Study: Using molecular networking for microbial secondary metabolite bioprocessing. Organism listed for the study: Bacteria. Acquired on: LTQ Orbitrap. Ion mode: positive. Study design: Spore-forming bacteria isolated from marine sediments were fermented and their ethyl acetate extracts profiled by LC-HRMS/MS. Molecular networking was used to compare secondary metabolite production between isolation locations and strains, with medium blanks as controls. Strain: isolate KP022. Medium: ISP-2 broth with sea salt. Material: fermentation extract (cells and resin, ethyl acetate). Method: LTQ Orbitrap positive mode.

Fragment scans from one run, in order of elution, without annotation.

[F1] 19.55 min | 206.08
57.923 1
70.970 2
70.974 1
83.106 1
105.034 28
160.076 64
162.054 1
162.938 1
178.086 100
178.788 1
180.813 1
198.855 2
199.101 1
201.025 2

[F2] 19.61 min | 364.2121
105.034 7
160.076 2
178.086 56
188.070 43
205.952 1
206.081 100
206.210 1
224.091 61
242.175 3
273.818 5
346.201 57

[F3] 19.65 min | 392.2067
105.034 4
149.023 3
150.027 1
160.076 4
167.034 1
178.086 40
206.081 100
206.209 1
224.092 5
273.818 1
374.196 39

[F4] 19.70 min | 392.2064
105.034 4
149.023 3
160.076 4
178.086 39
206.081 100
206.210 1
224.092 6
374.196 39

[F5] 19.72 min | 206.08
105.034 27
132.081 1
160.076 42
162.055 1
178.086 100
178.189 1
188.071 1

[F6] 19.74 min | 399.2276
188.071 3
189.066 7
190.074 2
215.081 3
227.081 56
228.085 5
239.081 2
243.076 3
273.818 3
363.206 11
368.185 2
371.233 5
381.217 100
382.220 17

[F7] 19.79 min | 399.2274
188.070 3
189.066 6
215.081 3
227.081 53
228.085 6
239.081 2
243.076 2
273.818 3
293.128 2
363.206 11
364.209 3
371.233 5
381.217 100
382.220 20

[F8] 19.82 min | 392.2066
105.034 2
113.133 4
149.023 100
150.027 4
160.076 2
167.034 32
178.086 17
206.081 63
224.092 2
273.818 7
279.159 30
280.162 3
284.078 1
374.196 17

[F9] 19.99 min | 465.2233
136.039 2
164.034 5
209.092 9
219.077 3
221.056 1
237.087 44
265.082 100
265.270 1
273.818 2
283.093 4
419.217 1
447.212 90

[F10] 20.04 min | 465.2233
136.039 3
164.034 5
209.092 10
219.077 3
221.056 2
237.087 47
247.071 1
265.082 100
265.269 1
283.093 3
419.218 1
447.212 87

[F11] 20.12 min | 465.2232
136.039 2
164.034 4
209.092 9
219.077 3
221.056 1
237.087 41
264.895 1
265.082 100
265.269 1
273.818 2
283.092 3
419.218 1
447.212 91
448.193 1

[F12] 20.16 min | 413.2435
202.086 4
203.082 6
204.090 2
228.066 3
239.082 4
241.097 79
242.101 10
273.818 3
301.141 3
377.222 10
382.201 5
385.249 6
395.233 100
396.236 22

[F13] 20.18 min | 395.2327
227.081 2
229.097 2
239.082 6
240.090 2
241.097 100
242.100 12
253.097 2
269.091 2
272.744 1
273.818 2
284.078 1
307.144 1
377.222 27
378.225 7

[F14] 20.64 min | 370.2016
162.055 24
188.071 100
189.074 8
216.066 22
232.060 18
242.118 7
254.118 16
256.097 8
257.068 11
268.133 9
273.818 9
324.196 28
342.206 23
352.191 22

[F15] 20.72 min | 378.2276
105.033 6
160.076 3
178.086 54
188.070 44
206.081 100
206.210 1
224.091 63
256.190 4
273.818 3
360.216 59

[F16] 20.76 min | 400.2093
228.063 1
246.074 3
273.818 3
356.183 18
357.187 3
382.199 100
383.202 22

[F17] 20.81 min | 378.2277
105.033 7
160.076 3
178.086 56
188.070 45
206.081 100
206.210 1
224.091 67
256.190 4
273.818 3
360.216 62

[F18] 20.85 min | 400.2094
228.063 1
246.073 3
273.818 3
356.183 19
357.186 4
382.199 100
383.202 22

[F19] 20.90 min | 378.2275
105.033 7
160.076 3
178.086 59
188.070 43
206.038 1
206.081 100
206.210 1
224.091 61
256.190 4
273.818 3
360.216 61

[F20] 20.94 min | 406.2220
105.034 4
160.076 4
178.086 39
205.953 1
206.081 100
206.209 2
224.092 6
273.818 2
388.212 37

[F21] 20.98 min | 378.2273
105.034 7
160.076 3
178.086 55
188.070 43
206.081 100
206.210 2
224.091 61
256.190 4
273.818 2
360.217 58

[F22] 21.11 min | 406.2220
105.034 4
160.076 3
178.086 40
206.081 100
206.211 1
224.092 5
273.818 5
388.212 40

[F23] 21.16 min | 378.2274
105.034 7
160.076 3
178.086 59
188.070 47
206.081 100
206.210 1
224.091 63
228.195 1
256.191 4
273.818 2
360.217 62

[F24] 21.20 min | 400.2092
228.064 1
246.074 3
273.818 1
356.183 19
357.187 2
382.199 100
383.202 17

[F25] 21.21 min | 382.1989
116.936 4
138.820 4
142.013 4
207.151 4
210.053 4
228.063 100
229.067 7
248.819 5
252.246 6
264.104 5
265.866 4
265.991 4
273.818 36
284.078 7

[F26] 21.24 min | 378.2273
105.034 9
160.076 4
178.086 63
179.090 2
188.070 51
189.074 2
206.081 100
206.209 1
207.084 3
224.091 63
225.095 2
256.191 5
360.217 62
361.220 5

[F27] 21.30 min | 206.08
105.034 27
132.081 1
160.076 46
162.055 1
178.086 100
178.190 1
188.071 1

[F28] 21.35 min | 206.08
105.034 27
132.081 1
160.076 44
162.055 1
178.086 100
178.190 1
188.071 1

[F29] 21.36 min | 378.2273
105.034 6
160.076 3
178.086 55
188.071 41
206.081 100
206.210 1
208.061 1
224.092 60
256.191 4
273.818 4
360.217 59

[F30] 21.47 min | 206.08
105.034 26
160.076 39
161.079 3
178.086 100

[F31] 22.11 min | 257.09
83.057 2
87.024 2
112.100 2
122.839 2
187.946 2
200.071 2
214.074 3
216.066 2
229.097 100
230.101 13
232.876 2
242.069 5
252.224 2
257.090 3

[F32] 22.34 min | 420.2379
105.034 4
160.076 5
178.086 41
206.081 100
206.209 1
224.092 6
402.227 39

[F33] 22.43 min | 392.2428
105.034 7
149.023 9
150.027 2
160.076 4
167.034 3
178.086 58
188.071 47
206.081 100
206.210 1
224.091 63
270.206 4
279.159 2
280.162 1
374.232 65

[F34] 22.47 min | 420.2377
105.034 3
160.076 4
178.086 38
206.081 100
206.209 1
224.092 6
273.818 3
402.227 36

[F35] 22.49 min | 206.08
105.034 22
160.076 34
162.055 1
178.086 100

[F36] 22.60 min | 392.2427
105.034 8
149.023 10
150.027 2
160.076 4
167.034 3
178.086 59
188.070 48
206.081 100
224.091 64
270.206 5
273.818 3
279.159 3
280.162 1
374.232 67

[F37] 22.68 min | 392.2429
105.034 7
113.133 3
149.023 72
150.027 3
160.076 4
167.034 24
178.086 60
188.071 46
206.081 100
224.092 62
270.206 5
273.818 7
279.159 27
374.233 66

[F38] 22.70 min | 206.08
69.901 1
76.070 1
105.034 21
160.076 5
163.826 1
164.795 1
175.876 1
177.983 2
178.086 100
188.070 5

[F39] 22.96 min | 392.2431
105.034 5
113.133 4
149.023 100
150.027 4
160.076 2
167.034 31
178.086 48
188.071 37
206.081 87
224.092 53
270.207 5
273.818 9
279.159 33
374.233 59

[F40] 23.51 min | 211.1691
67.054 6
81.070 8
95.086 30
109.101 48
121.101 8
123.117 11
133.101 5
135.117 7
137.096 8
151.148 15
165.163 100
175.148 57
193.158 47
211.169 32

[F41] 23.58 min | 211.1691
67.054 5
81.070 8
95.086 29
109.101 47
119.086 5
121.101 7
123.117 9
135.117 7
137.096 7
151.148 15
165.163 100
175.148 59
193.158 47
211.169 19

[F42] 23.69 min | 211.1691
67.054 5
81.070 7
95.086 28
109.101 45
119.086 5
121.101 7
123.117 10
135.117 7
137.096 7
151.148 14
165.164 100
175.148 56
193.158 48
211.169 23

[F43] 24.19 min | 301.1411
185.070 4
245.078 100
246.082 4
252.254 4
271.856 4
271.998 6
272.061 4
272.073 4
272.202 4
272.216 4
273.051 5
273.818 10
283.263 17
284.078 5

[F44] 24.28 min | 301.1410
81.063 2
171.006 3
189.903 3
211.017 3
213.204 2
219.102 3
245.078 100
246.081 3
252.262 5
260.031 3
264.104 4
273.818 27
283.263 11
284.078 4

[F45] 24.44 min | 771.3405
273.818 13
284.078 3
448.469 3
595.236 6
597.252 8
609.252 10
645.795 3
669.274 8
670.282 3
683.288 100
684.292 34
697.304 55
698.307 21
711.320 9

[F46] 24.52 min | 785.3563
273.818 2
395.167 2
448.474 2
595.236 5
609.252 7
610.256 2
611.267 3
645.805 2
683.288 24
684.292 8
697.303 100
698.307 30
711.319 13
712.324 4

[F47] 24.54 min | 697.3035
273.818 49
284.078 12
373.240 9
413.176 11
448.475 10
521.200 14
595.236 40
596.241 10
609.251 100
610.256 22
611.266 38
612.271 10
645.806 12
651.808 10

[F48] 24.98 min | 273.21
121.101 2
139.112 4
149.096 4
167.106 2
171.138 1
185.117 10
199.133 1
203.128 28
217.143 55
241.180 1
259.190 100

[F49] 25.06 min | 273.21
121.101 3
139.112 5
149.096 4
167.107 2
171.138 1
185.117 13
199.133 1
203.127 33
217.143 60
241.179 2
259.009 1
259.190 100

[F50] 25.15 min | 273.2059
121.101 2
139.112 5
149.096 4
167.106 2
171.138 1
185.117 12
199.133 1
203.127 30
217.143 57
241.179 1
259.008 1
259.190 100

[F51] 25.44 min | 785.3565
413.178 2
539.209 3
609.251 10
610.255 3
611.267 5
612.267 2
683.288 6
684.292 2
697.303 100
698.106 1
698.306 31
711.319 7
712.322 3
725.334 2

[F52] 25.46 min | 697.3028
273.818 12
325.126 3
395.169 3
413.179 4
451.157 5
521.199 4
523.215 8
539.211 5
595.236 3
609.252 100
610.255 28
611.267 41
612.270 13
623.265 3

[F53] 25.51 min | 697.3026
273.818 15
325.126 4
413.179 6
451.157 5
523.215 8
539.211 5
595.241 4
597.251 5
609.251 100
610.255 29
611.267 37
612.270 13
623.266 7
645.811 3

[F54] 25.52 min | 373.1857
109.029 4
127.039 6
152.126 3
177.937 3
197.081 5
229.954 3
252.264 4
264.104 4
271.117 16
273.818 27
283.262 5
284.079 5
285.133 100
334.970 3

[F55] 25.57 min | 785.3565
273.818 7
448.440 2
539.208 2
609.251 9
610.257 2
611.266 4
623.267 3
645.752 2
683.287 15
684.291 4
697.303 100
698.306 33
711.319 25
712.321 9

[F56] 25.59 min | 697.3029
252.249 9
264.104 7
273.818 47
284.080 9
448.441 7
523.220 7
595.235 10
597.254 9
609.252 100
610.255 22
611.266 40
612.271 11
623.266 20
645.760 9

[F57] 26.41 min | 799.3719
273.819 5
539.209 2
609.251 3
611.267 2
623.267 9
624.271 3
625.282 3
697.303 27
698.307 8
711.318 100
712.322 32
725.333 9
726.338 3
739.350 4

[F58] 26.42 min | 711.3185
264.104 4
273.818 25
284.079 4
448.454 4
537.232 4
553.226 5
609.252 16
611.267 13
623.267 100
624.270 26
625.283 33
626.287 9
637.286 5
645.779 5

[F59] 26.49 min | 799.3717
273.818 8
427.194 2
609.251 6
611.267 3
623.266 7
625.282 3
637.280 2
697.303 43
698.306 13
711.318 100
712.321 35
725.333 24
726.337 8
739.351 3

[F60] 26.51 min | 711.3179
252.269 5
265.858 5
273.818 38
448.482 5
537.230 5
609.252 33
610.255 7
611.268 15
623.267 100
624.271 28
625.283 42
626.287 11
637.283 15
645.806 8

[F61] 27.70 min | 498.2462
184.073 14
205.120 2
228.063 89
229.066 5
265.995 1
269.090 2
273.818 11
284.079 2
293.172 100
294.176 8
311.184 3
334.199 6
410.194 1
448.463 2

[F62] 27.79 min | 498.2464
184.073 11
228.063 82
229.067 8
252.258 4
266.051 3
273.818 26
284.077 6
293.172 100
294.175 11
334.199 5
348.871 3
448.458 4
450.325 3
461.254 3

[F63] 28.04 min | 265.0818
75.063 3
96.856 3
125.051 3
125.989 3
149.916 3
159.939 3
184.011 3
192.170 3
203.125 4
237.087 100
238.090 10
247.242 6
252.246 6

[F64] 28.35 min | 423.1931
133.065 26
134.068 2
155.082 3
239.149 6
240.153 3
273.818 13
279.174 100
280.178 17
284.078 3
301.156 40
302.159 8
319.166 5
342.184 3
405.310 2

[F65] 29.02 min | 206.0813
52.917 2
62.027 2
70.972 2
76.045 2
85.027 2
105.033 23
130.974 2
132.081 3
149.023 7
160.075 100
161.079 9
178.086 46
187.022 2
191.991 2

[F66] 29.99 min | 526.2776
162.005 3
184.073 8
228.063 64
252.252 3
264.107 3
273.818 21
284.079 4
321.204 100
322.207 4
327.201 6
339.212 3
362.230 5
448.451 4
509.408 3

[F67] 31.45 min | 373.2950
235.226 2
252.257 3
261.106 2
263.212 2
263.221 2
273.817 19
290.343 2
299.257 100
302.883 2

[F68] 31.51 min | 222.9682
51.997 6
58.966 5
60.961 4
63.940 4
98.984 12
110.979 6
111.012 5
125.000 15
153.915 6
160.927 6
160.976 100
170.078 5
193.966 5

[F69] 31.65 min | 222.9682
55.068 4
98.984 9
125.000 12
125.157 5
147.828 4
149.834 5
160.976 100
166.903 5
169.929 4
175.122 4
213.842 4

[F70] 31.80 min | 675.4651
264.102 10
265.969 6
273.817 58
284.078 9
375.198 8
419.224 100
420.228 12
448.434 9
448.465 7
587.415 9
635.475 7
645.746 11
651.825 8
675.462 10

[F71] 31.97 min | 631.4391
186.860 8
252.258 12
273.818 63
284.080 8
292.753 7
334.946 7
375.198 100
376.201 17
440.927 7
448.458 14
486.058 7
513.826 6
584.916 8
598.323 7

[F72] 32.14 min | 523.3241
273.818 4
284.265 2
365.265 25
366.268 5
381.299 2
403.281 10
404.285 2
463.302 100
463.732 1
464.305 24

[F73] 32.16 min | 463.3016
252.226 2
272.101 1
272.195 2
272.745 1
273.050 3
273.818 3
305.244 2
334.951 2
344.365 1
381.299 11
382.303 3
403.281 100
404.284 20
448.405 2

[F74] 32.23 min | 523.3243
273.817 8
284.077 2
284.266 1
305.244 1
365.264 24
366.268 4
381.299 2
403.280 10
404.283 3
448.408 2
463.301 100
463.732 1
464.305 24

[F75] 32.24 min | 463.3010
204.049 3
204.166 3
252.230 4
264.102 4
265.977 4
273.817 32
274.140 3
318.726 3
336.137 3
381.299 10
382.301 4
403.280 100
404.284 23
448.415 5

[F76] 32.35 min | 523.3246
143.044 3
252.236 4
264.104 3
265.972 4
273.818 31
284.079 4
365.265 19
366.267 4
373.197 3
403.281 8
448.420 6
463.302 100
464.305 25
500.517 3

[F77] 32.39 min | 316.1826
110.867 5
111.968 5
151.884 5
176.915 4
203.128 13
204.057 23
252.222 7
259.190 41
260.119 100
260.194 9
261.123 15
264.103 7
273.817 46
284.078 10

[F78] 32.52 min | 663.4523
252.240 2
264.103 3
273.818 19
284.078 4
318.980 2
343.931 2
378.445 2
448.429 4
495.263 3
551.327 39
607.389 100
608.395 6
645.743 3
651.841 3

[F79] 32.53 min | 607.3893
252.235 4
272.712 4
272.777 4
272.850 4
273.052 5
273.333 3
273.817 9
274.219 4
284.077 5
302.325 3
357.965 4
448.415 7
495.265 30
551.327 100

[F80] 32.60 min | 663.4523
252.242 2
264.102 3
265.950 2
265.985 3
273.817 18
279.808 2
284.079 3
322.163 2
423.097 2
448.427 3
551.326 36
607.389 100
608.394 2
645.731 3

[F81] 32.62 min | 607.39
211.963 3
252.245 3
266.731 3
271.939 3
272.240 3
272.695 3
272.727 3
272.768 4
273.818 6
284.078 6
440.162 3
448.437 5
495.263 30
551.326 100

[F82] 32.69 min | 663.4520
264.103 2
265.901 2
273.817 20
284.078 3
382.692 2
404.750 2
448.443 4
495.267 4
551.326 39
603.588 2
607.389 100
608.393 4
645.761 5
653.366 2

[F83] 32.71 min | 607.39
225.230 2
232.291 3
242.765 3
252.252 4
264.102 4
273.817 25
284.078 4
306.107 3
424.410 3
441.913 3
448.445 5
495.264 30
547.724 3
551.326 100

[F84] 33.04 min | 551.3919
215.016 3
273.817 4
327.140 25
328.143 4
439.265 100
439.664 1
440.209 1
440.268 19
480.292 2

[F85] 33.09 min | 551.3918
215.016 3
273.818 3
327.140 26
328.144 4
439.265 100
440.268 21
480.292 2

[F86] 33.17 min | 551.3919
215.016 3
327.140 27
328.144 3
439.265 100
439.667 1
440.211 1
440.268 20
480.292 2

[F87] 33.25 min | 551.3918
215.016 3
273.817 3
327.140 26
328.144 4
439.265 100
439.664 1
440.268 23
441.271 2
480.291 2

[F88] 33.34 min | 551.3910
215.016 3
273.817 3
327.140 25
328.143 4
438.316 1
439.265 100
439.669 1
440.216 1
440.268 24
441.270 2
480.291 2

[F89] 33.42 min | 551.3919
215.016 3
273.818 1
327.141 23
328.144 3
439.265 100
439.669 1
440.269 22
441.271 3
480.292 2

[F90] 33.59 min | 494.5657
242.284 11
252.264 6
266.002 6
270.315 100
271.318 17
273.817 51
284.078 8
286.689 5
298.346 14
338.906 5
342.183 5
347.326 5
433.924 5
448.470 7

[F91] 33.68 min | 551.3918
215.015 2
252.255 2
264.103 2
273.817 11
284.076 2
298.344 2
327.140 23
328.144 3
387.348 2
395.077 1
439.265 100
440.268 22
448.452 3
516.567 2
